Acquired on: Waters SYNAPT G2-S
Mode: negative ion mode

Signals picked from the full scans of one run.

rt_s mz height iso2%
31 407.844 6.5e2 -
42 145.061 1.3e3 -
51 157.013 1.2e3 -
51 396.997 6.9e2 -
51 218.011 6.0e2 -
51 127.051 5.7e2 -
54 202.070 1.0e3 -
54 293.932 1.0e3 -
54 138.019 3.5e2 -
59 151.887 7.0e2 -
59 483.822 6.9e2 -
59 152.894 6.8e2 -
59 180.911 4.6e2 -
62 347.942 1.1e3 -
62 228.938 1.1e3 -
62 270.958 1.0e3 -
62 289.933 5.5e2 -
62 296.959 4.7e2 -
62 245.945 3.6e2 -
66 280.987 1.2e3 -
66 148.040 1.2e3 -
66 260.871 1.1e3 -
66 160.061 1.1e3 -
66 292.956 9.8e2 -
66 370.901 8.9e2 -
66 402.005 3.0e2 -
66 449.029 2.4e2 -
71 342.937 9.8e2 -
71 412.967 7.1e2 -
71 248.966 5.5e2 -
71 485.079 4.2e2 -
74 168.029 1.2e3 -
74 245.112 1.2e3 -
74 267.094 1.1e3 -
74 387.039 3.0e2 -
74 154.918 2.4e2 -
74 289.084 1.7e2 -
79 234.000 1.3e3 -
79 257.075 1.2e3 -
79 382.094 1.1e3 -
